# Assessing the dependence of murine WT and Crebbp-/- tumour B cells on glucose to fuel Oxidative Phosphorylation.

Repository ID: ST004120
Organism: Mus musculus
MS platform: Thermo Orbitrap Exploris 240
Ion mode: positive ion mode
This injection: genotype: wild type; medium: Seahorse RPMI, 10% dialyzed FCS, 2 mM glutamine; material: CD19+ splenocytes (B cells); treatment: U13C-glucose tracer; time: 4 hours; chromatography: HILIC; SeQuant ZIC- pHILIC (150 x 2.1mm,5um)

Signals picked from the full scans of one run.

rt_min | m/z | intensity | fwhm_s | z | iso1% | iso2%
1.27 | 480.157 | 2.4e5 | 10 | - | - | -
1.27 | 351.243 | 2.4e5 | 12 | 3 | 89 | -
1.27 | 781.593 | 2.2e5 | 19 | - | - | -
1.27 | 820.586 | 2.1e5 | 7 | - | - | -
1.27 | 87.512 | 1.8e5 | 5 | - | - | -
1.27 | 552.197 | 1.8e5 | 5 | - | - | -
1.27 | 649.633 | 1.7e5 | 5 | - | - | -
1.27 | 700.572 | 1.6e5 | 8 | - | - | -
1.27 | 738.544 | 1.6e5 | 5 | - | - | -
1.27 | 463.131 | 1.6e5 | 5 | - | - | -
1.27 | 702.214 | 1.6e5 | 7 | - | - | -
1.27 | 605.316 | 1.5e5 | 6 | - | - | -
1.27 | 496.421 | 1.2e5 | 5 | - | - | -
1.28 | 796.586 | 7.9e5 | 14 | 1 | 58 | -
1.28 | 616.463 | 4.7e5 | 9 | - | - | -
1.28 | 831.574 | 4.7e5 | 13 | - | - | -
1.28 | 89.619 | 3.1e5 | 11 | - | - | -
1.28 | 82.515 | 2.9e5 | 5 | - | - | -
1.28 | 433.352 | 2.8e5 | 14 | - | - | -
1.28 | 674.463 | 2.6e5 | 10 | - | - | -
1.28 | 860.617 | 2.5e5 | 11 | - | - | -
1.28 | 646.614 | 2.4e5 | 13 | - | - | -
1.28 | 680.481 | 2.1e5 | 15 | 1 | 50 | -
1.28 | 772.528 | 1.7e5 | 9 | - | - | -
1.28 | 613.182 | 1.7e5 | 5 | - | - | -
1.28 | 85.507 | 1.5e5 | 11 | - | - | -
1.28 | 82.281 | 1.3e5 | 11 | - | - | -
1.28 | 789.526 | 1.3e5 | 6 | - | - | -
1.30 | 778.576 | 5.7e5 | 11 | 1 | 46 | -
1.30 | 839.636 | 3.9e5 | 9 | - | - | -
1.30 | 630.479 | 2.9e5 | 11 | - | - | -
1.30 | 719.541 | 2.9e5 | 13 | - | - | -
1.30 | 738.508 | 2.9e5 | 21 | - | - | -
1.30 | 425.775 | 2.5e5 | 12 | - | - | -
1.30 | 371.101 | 2.4e5 | 8 | - | - | -
1.30 | 778.538 | 2.3e5 | 8 | - | - | -
1.30 | 87.176 | 2.3e5 | 16 | - | - | -
1.30 | 722.512 | 2.2e5 | 11 | - | - | -
1.30 | 297.082 | 2.0e5 | 6 | - | - | -
1.30 | 294.861 | 1.9e5 | 8 | - | - | -
1.30 | 82.627 | 1.4e5 | 18 | - | - | -
1.31 | 87.064 | 7.7e5 | 13 | - | - | -
1.31 | 90.067 | 7.1e5 | 15 | - | - | -
1.31 | 81.395 | 6.9e5 | 14 | - | - | -
1.31 | 704.523 | 6.8e5 | 14 | 1 | 48 | -
1.31 | 572.437 | 4.8e5 | 9 | 1 | 35 | -
1.31 | 528.411 | 4.7e5 | 11 | 1 | 37 | -
1.31 | 89.843 | 4.6e5 | 14 | - | - | -
1.31 | 822.637 | 4.5e5 | 13 | 1 | 37 | -
1.31 | 389.112 | 3.6e5 | 9 | - | - | -
1.31 | 88.290 | 3.3e5 | 14 | - | - | -
1.31 | 780.590 | 3.3e5 | 11 | - | - | -
1.31 | 90.178 | 3.0e5 | 9 | - | - | -
1.31 | 451.382 | 2.9e5 | 17 | - | - | -
1.31 | 586.453 | 2.9e5 | 15 | - | - | -
1.31 | 84.509 | 2.8e5 | 15 | - | - | -
1.31 | 805.557 | 2.8e5 | 8 | - | - | -
1.31 | 184.073 | 2.7e5 | 16 | - | - | -
1.31 | 690.505 | 2.7e5 | 9 | - | - | -
1.31 | 674.506 | 2.6e5 | 7 | - | - | -
1.31 | 87.287 | 2.6e5 | 14 | - | - | -
1.31 | 646.474 | 2.2e5 | 8 | - | - | -
1.31 | 526.432 | 2.0e5 | 7 | - | - | -
1.31 | 424.364 | 2.0e5 | 13 | - | - | -
1.31 | 80.503 | 2.0e5 | 16 | - | - | -
1.31 | 512.416 | 1.9e5 | 12 | - | - | -
1.31 | 814.635 | 1.9e5 | 5 | - | - | -
1.31 | 735.534 | 1.8e5 | 17 | - | - | -
1.31 | 661.581 | 1.7e5 | 7 | - | - | -
1.31 | 570.458 | 1.5e5 | 5 | - | - | -
1.31 | 85.399 | 1.4e5 | 12 | - | - | -
1.31 | 81.730 | 1.4e5 | 7 | - | - | -
1.31 | 90.066 | 1.3e5 | 17 | - | - | -
1.31 | 195.644 | 1.2e5 | 11 | - | - | -
1.33 | 84.510 | 9.7e5 | 16 | - | - | -
1.33 | 830.570 | 7.8e5 | 12 | - | - | -
1.33 | 484.385 | 6.1e5 | 8 | - | - | -
1.33 | 87.400 | 5.8e5 | 15 | - | - | -
1.33 | 498.400 | 5.4e5 | 8 | - | - | -
1.33 | 87.176 | 5.3e5 | 15 | - | - | -
1.33 | 766.575 | 5.0e5 | 15 | 1 | 49 | -
1.33 | 410.348 | 5.0e5 | 8 | - | - | -
1.33 | 772.586 | 3.8e5 | 19 | - | - | -
1.33 | 648.630 | 3.1e5 | 14 | - | - | -
1.33 | 858.601 | 3.1e5 | 16 | - | - | -
1.33 | 514.395 | 3.0e5 | 9 | - | - | -
1.33 | 707.599 | 3.0e5 | 15 | - | - | -
1.33 | 660.490 | 2.9e5 | 12 | - | - | -
1.33 | 81.507 | 2.8e5 | 14 | - | - | -
1.33 | 87.512 | 2.5e5 | 13 | - | - | -
1.33 | 89.955 | 2.3e5 | 11 | - | - | -
1.33 | 816.591 | 2.3e5 | 14 | - | - | -
1.33 | 394.353 | 2.3e5 | 6 | - | - | -
1.33 | 862.633 | 2.0e5 | 18 | - | - | -
1.33 | 468.390 | 1.8e5 | 4 | - | - | -
1.33 | 350.327 | 1.7e5 | 12 | - | - | -
1.33 | 88.401 | 1.7e5 | 13 | - | - | -
1.33 | 790.576 | 1.5e5 | 11 | - | - | -
1.33 | 199.169 | 1.4e5 | 10 | - | - | -
1.33 | 84.062 | 1.2e5 | 6 | - | - | -
1.34 | 705.590 | 8.7e5 | 17 | 1 | 64 | -
1.34 | 76.286 | 7.7e5 | 6 | - | - | -
1.34 | 84.397 | 6.9e5 | 15 | - | - | -
1.34 | 718.540 | 6.8e5 | 16 | - | - | -
1.34 | 754.539 | 6.2e5 | 15 | 1 | 57 | -
1.34 | 720.553 | 5.8e5 | 16 | 1 | 43 | -
1.34 | 720.591 | 5.6e5 | 17 | 1 | 49 | -
1.34 | 454.374 | 5.2e5 | 11 | - | - | -
1.34 | 432.223 | 4.8e5 | 12 | - | - | -
1.34 | 628.184 | 3.5e5 | 11 | - | - | -
1.34 | 396.332 | 3.4e5 | 14 | - | - | -
1.34 | 388.197 | 2.8e5 | 13 | - | - | -
1.34 | 630.567 | 2.7e5 | 14 | - | - | -
1.34 | 341.305 | 2.7e5 | 23 | - | - | -
1.34 | 441.208 | 2.6e5 | 16 | - | - | -
1.34 | 108.060 | 2.6e5 | 5 | - | - | -
1.34 | 381.298 | 2.5e5 | 10 | - | - | -
1.34 | 558.422 | 2.4e5 | 10 | - | - | -
1.34 | 482.405 | 2.3e5 | 12 | - | - | -
1.34 | 81.731 | 2.2e5 | 16 | - | - | -
1.34 | 783.637 | 2.2e5 | 17 | - | - | -
1.34 | 824.617 | 1.9e5 | 16 | - | - | -
1.34 | 84.844 | 1.9e5 | 15 | - | - | -
1.34 | 452.395 | 1.8e5 | 13 | - | - | -
1.34 | 728.622 | 1.7e5 | 17 | - | - | -
1.34 | 701.531 | 1.6e5 | 8 | - | - | -
1.34 | 189.644 | 1.3e5 | 10 | - | - | -
1.34 | 458.421 | 1.3e5 | 10 | - | - | -
1.36 | 355.285 | 1.0e6 | 12 | 1 | 24 | -
1.36 | 387.311 | 9.0e5 | 11 | 1 | 19 | -
1.36 | 798.533 | 8.7e5 | 13 | - | - | -
1.36 | 833.589 | 8.4e5 | 15 | - | - | -
1.36 | 397.201 | 7.8e5 | 12 | 1 | 35 | -
1.36 | 373.295 | 7.1e5 | 12 | - | - | -
1.36 | 789.617 | 6.3e5 | 18 | 1 | 35 | -
1.36 | 838.633 | 6.1e5 | 14 | - | - | -
1.36 | 313.274 | 6.0e5 | 14 | - | - | -
1.36 | 772.623 | 5.6e5 | 17 | 1 | 46 | -
1.36 | 81.619 | 5.1e5 | 7 | - | - | -
1.36 | 440.358 | 4.5e5 | 8 | - | - | -
1.36 | 679.570 | 4.3e5 | 12 | 1 | 43 | -
1.36 | 84.621 | 4.1e5 | 14 | - | - | -
1.36 | 366.322 | 4.1e5 | 10 | - | - | -
1.36 | 402.339 | 3.9e5 | 14 | - | - | -
1.36 | 542.427 | 3.4e5 | 13 | - | - | -
1.36 | 602.448 | 3.4e5 | 10 | - | - | -
1.36 | 82.956 | 3.4e5 | 16 | - | - | -
1.36 | 357.300 | 3.3e5 | 7 | - | - | -
1.36 | 822.602 | 3.2e5 | 13 | - | - | -
1.36 | 692.559 | 3.1e5 | 13 | - | - | -
1.36 | 812.655 | 3.1e5 | 18 | 1 | 63 | -
1.36 | 651.538 | 3.0e5 | 12 | - | - | -
1.36 | 449.185 | 2.8e5 | 10 | - | - | -
1.36 | 427.303 | 2.8e5 | 10 | - | - | -
1.36 | 774.601 | 2.8e5 | 16 | - | - | -
1.36 | 470.369 | 2.8e5 | 11 | - | - | -
1.36 | 78.175 | 2.7e5 | 15 | - | - | -
1.36 | 380.337 | 2.7e5 | 5 | - | - | -
1.36 | 530.288 | 2.5e5 | 6 | - | - | -
1.36 | 426.343 | 2.5e5 | 11 | - | - | -
1.36 | 87.288 | 2.5e5 | 13 | - | - | -
1.36 | 675.544 | 2.4e5 | 9 | - | - | -
1.36 | 457.239 | 2.3e5 | 10 | - | - | -
1.36 | 810.682 | 2.2e5 | 15 | - | - | -
1.36 | 438.379 | 2.1e5 | 14 | - | - | -
1.36 | 704.559 | 2.0e5 | 13 | - | - | -
1.36 | 78.504 | 2.0e5 | 17 | - | - | -
1.36 | 81.954 | 2.0e5 | 14 | - | - | -
1.36 | 798.600 | 2.0e5 | 14 | - | - | -
1.36 | 382.317 | 1.8e5 | 6 | - | - | -
1.36 | 459.238 | 1.8e5 | 13 | - | - | -
1.36 | 441.339 | 1.7e5 | 13 | - | - | -
1.36 | 297.242 | 1.6e5 | 11 | - | - | -
1.36 | 504.426 | 1.5e5 | 8 | - | - | -
1.37 | 460.270 | 1.0e6 | 16 | 1 | 30 | -
1.37 | 331.284 | 1.0e6 | 20 | 1 | 22 | -
1.37 | 771.505 | 7.1e5 | 13 | - | - | -
1.37 | 405.321 | 6.1e5 | 9 | - | - | -
1.37 | 701.560 | 4.7e5 | 12 | - | - | -
1.37 | 846.443 | 4.5e5 | 10 | - | - | -
1.37 | 769.506 | 3.9e5 | 12 | - | - | -
1.37 | 119.087 | 3.2e5 | 10 | - | - | -
1.37 | 108.060 | 3.0e5 | 9 | - | - | -
1.37 | 760.646 | 2.7e5 | 21 | - | - | -
1.37 | 103.803 | 2.7e5 | 9 | - | - | -
1.37 | 678.508 | 2.0e5 | 15 | - | - | -
1.37 | 362.290 | 1.9e5 | 6 | - | - | -
1.37 | 669.548 | 1.9e5 | 14 | - | - | -
1.37 | 824.653 | 1.8e5 | 17 | - | - | -
1.37 | 798.629 | 1.7e5 | 11 | - | - | -
1.37 | 697.579 | 1.4e5 | 15 | - | - | -
1.39 | 348.311 | 1.0e6 | 12 | - | - | -
1.39 | 732.614 | 7.4e5 | 17 | - | - | -
1.39 | 329.005 | 3.3e5 | 15 | - | - | -
1.39 | 585.317 | 2.8e5 | 15 | - | - | -
1.39 | 135.080 | 2.7e5 | 15 | - | - | -
1.39 | 446.254 | 2.5e5 | 11 | - | - | -
1.39 | 554.288 | 2.3e5 | 12 | - | - | -
1.39 | 226.995 | 2.3e5 | 10 | - | - | -
1.39 | 652.541 | 2.1e5 | 10 | - | - | -
